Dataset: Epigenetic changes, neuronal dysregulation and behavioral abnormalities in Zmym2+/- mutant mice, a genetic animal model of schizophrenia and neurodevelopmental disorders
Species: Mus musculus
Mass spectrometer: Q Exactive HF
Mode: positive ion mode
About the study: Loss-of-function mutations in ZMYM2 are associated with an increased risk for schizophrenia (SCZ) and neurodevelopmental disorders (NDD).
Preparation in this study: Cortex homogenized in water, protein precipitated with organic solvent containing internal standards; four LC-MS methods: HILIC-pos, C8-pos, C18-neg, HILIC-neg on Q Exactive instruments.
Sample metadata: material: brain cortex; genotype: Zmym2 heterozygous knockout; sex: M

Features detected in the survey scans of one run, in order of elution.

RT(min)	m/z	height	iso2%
8.07	194.033	6.3e5	8
8.07	104.107	4.1e5	-
8.08	100.076	2.1e6	-
8.08	198.186	1.6e6	-
8.08	116.035	9.0e5	-
8.08	102.091	8.5e5	-
8.08	130.050	8.3e5	-
8.08	288.290	7.0e5	-
8.08	84.911	6.9e5	-
8.08	152.022	6.5e5	-
8.08	208.973	6.0e5	13
8.08	158.027	3.6e5	-
8.08	384.395	2.8e5	-
8.08	118.087	4.7e5	-
8.08	138.055	4.6e5	-
8.09	104.071	2.6e6	-
8.09	102.091	9.6e5	-
8.10	247.167	1.1e6	-
8.10	114.067	1.1e6	-
8.11	185.033	6.1e5	-
8.11	104.107	4.5e5	-
8.11	116.035	6.5e5	-
8.12	130.050	2.7e6	-
8.12	196.170	9.0e5	-
8.12	138.055	4.4e5	-
8.13	76.076	6.3e5	-
8.13	124.087	1.6e6	-
8.13	88.039	7.5e5	-
8.14	84.044	1.6e6	-
8.14	130.086	4.4e5	-
8.14	167.022	3.0e6	-
8.15	168.006	1.2e6	-
8.15	76.076	7.7e5	-
8.15	100.076	2.0e6	-
8.15	101.071	1.3e6	-
8.16	124.087	1.8e6	-
8.16	90.055	1.5e6	-
8.16	87.044	9.5e5	-
8.16	110.027	8.1e5	-
8.17	168.006	1.9e6	-
8.18	102.128	1.2e6	-
8.18	152.032	8.1e5	-
8.18	170.093	2.7e5	-
8.18	100.076	2.2e6	-
8.18	207.015	1.4e6	-
8.18	196.170	1.0e6	-
8.18	186.030	9.4e5	-
8.18	156.077	7.5e5	-
8.18	231.124	3.1e5	-
8.18	101.071	2.3e6	-
8.18	168.006	2.1e6	9
8.18	198.186	1.8e6	-
8.18	114.067	1.6e6	-
8.18	148.074	1.4e6	-
8.18	86.060	1.0e6	-
8.18	151.048	8.5e5	-
8.18	171.077	3.0e5	-
8.19	168.006	2.0e6	-
8.19	152.032	7.4e5	-
8.20	247.167	1.9e6	-
8.20	90.055	9.8e5	-
8.20	144.982	3.1e5	-
8.20	170.062	5.9e5	-
8.20	407.013	2.7e5	-
8.21	232.154	3.2e5	-
8.21	76.076	9.7e5	-
8.21	185.038	8.6e5	-
8.21	158.027	4.8e5	-
8.21	161.092	4.8e5	-
8.22	118.087	5.4e5	-
8.22	316.321	2.7e5	-
8.22	152.032	4.9e5	-
8.23	114.067	1.8e6	-
8.23	124.087	1.7e6	-
8.23	199.048	5.3e5	10
8.23	145.170	3.0e5	-
8.24	198.186	1.7e6	-
8.24	102.128	9.7e5	-
8.24	76.076	9.9e5	-
8.25	196.170	1.0e6	-
8.26	168.006	5.6e5	-
8.27	148.080	1.7e6	-
8.27	90.055	4.2e5	-
8.29	76.076	1.5e6	-
8.29	70.065	1.5e6	-
8.29	217.130	9.8e5	-
8.30	114.067	1.9e6	-
8.30	198.186	1.7e6	-
8.30	102.128	9.1e5	-
8.30	229.059	7.5e5	7
8.30	191.103	3.1e5	-
8.30	208.049	2.8e5	-
8.30	118.087	6.5e5	-
8.30	217.130	2.5e6	-
8.30	100.076	2.1e6	-
8.30	84.044	8.8e5	-
8.31	102.128	9.1e5	-
8.31	107.053	2.8e5	-
8.32	169.059	8.7e5	-
8.32	196.170	9.2e5	-
8.32	186.036	6.9e5	-
8.32	87.044	5.3e5	-
8.32	218.133	3.2e5	-
8.33	203.139	8.1e5	-
8.33	118.087	5.8e5	-
8.33	255.085	3.8e5	11
8.33	132.102	7.4e5	-
8.33	100.076	2.1e6	-
8.34	76.076	9.9e5	-
8.34	84.044	6.4e5	-
8.34	86.060	6.3e5	-
8.34	87.044	5.5e5	-
8.34	242.150	3.5e5	-
8.35	132.102	7.4e5	-
8.36	100.076	2.1e6	-
8.36	198.186	1.7e6	-
8.37	125.091	1.0e6	-
8.37	86.060	5.5e5	-
8.37	187.108	4.7e5	-
8.38	104.071	1.6e6	-
8.38	247.174	1.6e6	-
8.38	230.096	6.6e5	-
8.38	247.153	2.7e5	-
8.39	100.076	2.1e6	-
8.39	134.045	1.9e6	-
8.39	247.156	5.4e5	-
8.39	165.114	4.5e5	-
8.39	76.076	3.2e5	-
8.40	247.180	2.8e5	-
8.40	116.071	1.9e6	-
8.41	100.076	2.1e6	-
8.41	130.050	1.9e6	-
8.41	249.173	1.7e6	-
8.41	206.140	9.0e5	-
8.41	137.071	8.6e5	-
8.41	125.987	3.1e5	-
8.42	100.076	2.0e6	-
8.43	133.074	1.7e6	-
8.43	130.050	1.6e6	-
8.45	432.172	2.3e6	-
8.45	416.198	1.2e6	-
8.45	563.241	6.0e5	-
8.45	547.268	4.2e5	-
8.45	301.102	1.5e6	-
8.45	152.022	1.5e6	-
8.45	694.310	4.1e5	-
8.45	171.030	3.5e5	-
8.46	72.056	3.7e5	-
8.46	136.048	2.0e6	-
8.46	155.062	3.1e5	-
8.47	132.508	3.9e5	-
8.47	433.175	3.5e5	-
8.47	678.336	3.1e5	-
8.47	87.079	5.2e5	-
8.48	264.144	1.4e6	-
8.48	656.355	3.2e5	-
8.48	394.216	4.7e5	-
8.49	131.648	3.5e5	-
8.49	118.065	3.2e5	-
8.50	234.002	4.6e5	-
8.50	103.806	3.1e5	-
8.51	103.807	5.9e5	-
8.51	104.410	3.3e5	-
8.52	104.409	5.4e5	-
8.53	106.114	1.6e6	-
8.53	308.091	5.7e5	-
8.53	176.103	5.6e5	-
8.53	270.202	3.6e5	-
8.53	88.039	3.4e5	-
8.53	547.268	3.2e5	-
8.54	218.139	9.9e5	-
8.55	189.124	2.8e5	-
8.56	100.076	2.0e6	-
8.56	175.108	7.3e5	-
8.56	105.108	2.8e5	-
8.58	249.173	4.2e5	-
8.58	74.097	2.3e6	-
8.58	100.076	2.0e6	-
8.58	158.027	4.8e5	-
8.59	90.091	3.0e5	-
8.59	184.986	1.4e6	-
8.59	102.128	7.9e5	-
8.59	247.174	2.7e5	-
8.60	74.097	3.0e6	-
8.60	198.053	6.0e5	-
8.61	101.071	3.5e5	-
8.61	254.019	2.8e5	-
8.61	133.074	1.8e6	-
8.62	161.137	2.2e6	-
8.63	148.061	1.8e6	-
8.63	118.087	7.1e5	-
8.63	276.119	6.4e5	-
8.63	102.128	6.4e5	-
8.64	148.061	1.8e6	-
8.65	147.077	1.7e6	-
8.65	134.045	1.1e6	-
8.65	173.092	3.1e5	-
8.65	100.076	2.2e6	-
8.65	118.087	8.0e5	-
8.66	74.097	2.8e6	-
8.66	184.986	1.7e6	-
8.66	186.981	7.0e5	-
8.67	114.067	2.8e6	-
8.67	196.170	1.0e6	-
8.67	124.087	2.8e6	-
8.67	198.186	1.8e6	-
8.67	148.061	1.7e6	-
8.68	186.981	7.5e5	18
8.69	102.128	5.8e5	-
8.70	74.097	2.8e6	-
8.70	184.986	2.2e6	36
8.70	105.110	1.7e6	-
8.70	134.045	1.1e6	-
8.70	118.087	8.2e5	-
8.70	86.060	4.6e5	-
8.70	133.080	2.8e6	-
8.70	104.071	1.3e6	-
8.70	154.059	8.1e5	-
8.71	148.061	1.6e6	-
8.71	186.981	8.2e5	-
8.71	140.996	3.7e5	-
8.71	74.097	2.7e6	-
8.71	147.077	1.5e6	-
8.71	86.060	3.8e5	-
8.72	124.087	2.4e6	-
8.72	143.959	5.7e5	-
8.72	243.170	3.2e5	-
8.73	118.087	7.9e5	-
8.73	90.055	6.0e5	-
8.73	163.123	3.5e5	-
8.73	129.066	3.3e5	-
8.73	139.988	3.3e5	40
8.74	151.035	2.8e6	-
8.74	124.087	2.4e6	-
8.74	118.087	7.2e5	-
8.75	110.009	1.5e6	-
8.75	154.059	7.0e5	-
8.75	128.020	4.9e5	-
8.75	152.022	4.6e5	-
8.75	261.145	1.3e6	-
8.76	198.186	1.8e6	-
8.76	148.061	1.4e6	-
8.76	118.087	7.3e5	-
8.76	130.050	7.1e5	-
8.76	172.031	5.3e5	-
8.76	110.009	2.9e6	-
8.76	245.161	2.5e6	-
8.77	130.050	6.9e5	-
8.78	198.185	1.7e6	-
8.78	102.128	5.6e5	-
8.78	144.982	3.6e5	-
8.78	124.087	2.3e6	-
8.78	114.067	2.2e6	-
8.78	147.077	1.1e6	-
8.79	74.097	3.0e6	-
8.79	100.076	2.2e6	-
8.79	83.060	5.0e5	-
8.79	153.033	2.1e6	-
8.79	133.080	1.8e6	-
8.79	112.006	7.6e5	-
8.80	105.110	1.1e6	-
8.80	118.087	6.5e5	-
8.80	204.123	4.7e5	-
8.81	82.537	6.9e5	-
8.82	242.000	2.8e5	-
8.82	114.067	2.0e6	-
8.82	169.046	5.7e5	-
8.82	192.062	3.6e5	-
8.83	147.077	9.6e5	-
8.83	265.016	8.4e5	24
8.83	146.118	5.7e5	-
8.83	94.045	5.6e5	-
8.83	74.097	2.4e6	-
8.83	223.989	3.1e5	-
8.84	128.020	2.2e6	15
8.84	102.128	5.3e5	-
8.84	133.074	3.7e5	-
8.84	196.170	1.0e6	-
8.84	123.041	3.7e5	-
8.84	134.045	7.0e5	-
8.85	148.061	1.2e6	-
8.85	118.087	7.8e5	-
8.85	105.111	1.0e6	-
8.85	82.537	6.1e5	-
8.85	204.117	5.6e5	-
8.86	196.170	1.0e6	-
8.87	144.982	3.5e5	-
8.87	118.087	8.6e5	-
8.87	101.071	3.0e5	-
8.87	185.984	4.4e5	-
8.88	114.067	1.9e6	-
8.88	198.186	1.9e6	-
8.88	205.121	7.3e5	-
8.88	288.290	6.4e5	-
8.89	124.087	2.1e6	-
8.89	85.028	9.4e5	-
8.89	147.077	8.2e5	-
8.89	74.097	2.6e6	-
8.89	133.080	1.4e6	-
8.90	148.061	1.1e6	-
8.91	100.076	2.3e6	-
8.91	199.189	2.9e5	-
8.91	204.130	9.0e5	-
8.92	128.020	1.3e6	-
8.92	105.111	9.6e5	-
8.92	105.110	8.8e5	-
8.92	130.050	5.0e5	-
8.92	102.128	4.5e5	-
8.93	148.061	1.1e6	-
8.93	144.982	3.5e5	-
8.94	128.020	1.1e6	-
8.94	118.087	1.1e6	-
8.94	102.128	4.8e5	-
8.94	148.061	1.1e6	-
8.94	184.986	1.1e6	-
8.94	114.067	1.5e6	-
8.95	128.020	9.0e5	-
8.95	74.097	2.4e6	-
8.95	133.080	1.3e6	-
8.96	118.087	1.3e6	-
8.96	167.013	4.7e5	-
8.96	128.020	8.0e5	-
8.96	125.987	7.5e5	-
8.96	146.114	3.7e5	-
8.97	133.080	1.0e6	-
8.98	100.076	2.1e6	-
8.98	170.033	3.0e6	-
8.98	124.087	1.9e6	-
8.99	133.080	9.0e5	-
9.00	164.119	2.8e6	-
9.00	125.987	1.5e6	-
9.00	86.060	3.3e5	-
9.01	134.045	7.2e5	-
9.01	87.044	3.8e5	-
9.01	203.139	2.7e5	-
9.01	100.076	2.1e6	-
9.01	200.069	7.7e5	-
9.01	216.086	5.8e5	-
9.02	323.218	6.9e5	-
9.02	184.095	5.0e5	-
9.03	103.039	4.4e5	-
9.03	102.091	4.4e5	-
9.03	163.112	3.0e5	-
9.04	147.121	2.3e6	-
9.05	167.013	2.2e6	-
9.05	74.097	2.1e6	-
9.05	158.027	5.2e5	-
9.07	100.076	2.2e6	-
9.07	141.066	7.8e5	-
9.07	248.149	7.2e5	-
9.07	74.097	2.2e6	-
9.07	139.059	1.7e6	-
9.08	176.011	1.2e6	-
9.08	143.082	1.1e6	-
9.08	84.960	9.4e5	-
9.09	176.128	4.8e5	-
9.09	167.013	3.0e6	-
9.09	151.036	1.8e6	-
9.09	170.033	1.7e6	-
9.09	213.124	4.3e5	-
9.10	102.128	4.5e5	-
9.10	162.110	7.4e5	-
9.10	156.042	6.1e5	-
9.11	198.186	1.9e6	-
9.11	196.170	1.0e6	-
9.12	143.082	2.8e6	-
9.12	74.097	2.2e6	-
9.12	133.080	7.0e5	-
9.12	143.997	4.4e5	-
9.13	170.033	1.6e6	-
9.14	105.111	4.7e5	-
9.14	148.061	9.2e5	-
9.15	198.186	1.8e6	-
9.15	102.128	3.7e5	-
9.16	100.076	2.3e6	-
9.16	134.045	5.1e5	-
9.17	140.068	7.7e5	-
9.17	249.156	4.7e5	-
9.17	257.147	2.9e5	-
9.19	156.042	3.0e6	-
9.19	151.035	9.6e5	-
9.19	105.111	3.4e5	-
9.19	124.087	1.6e6	-
9.19	120.091	3.9e5	-
9.20	196.170	1.0e6	-
9.21	151.035	9.1e5	-
9.21	265.177	8.4e5	-
9.21	143.997	4.8e5	-
9.22	138.055	6.3e5	-
9.22	84.960	1.3e6	-
9.22	196.170	1.1e6	-
9.22	146.118	8.1e5	-
9.22	100.076	2.2e6	-
9.22	134.045	4.8e5	-
9.22	110.009	3.0e5	-
9.23	114.067	1.3e6	-
9.23	184.986	5.2e5	-
9.23	204.123	9.0e5	-
9.24	170.033	8.8e5	-
9.25	100.076	2.3e6	-
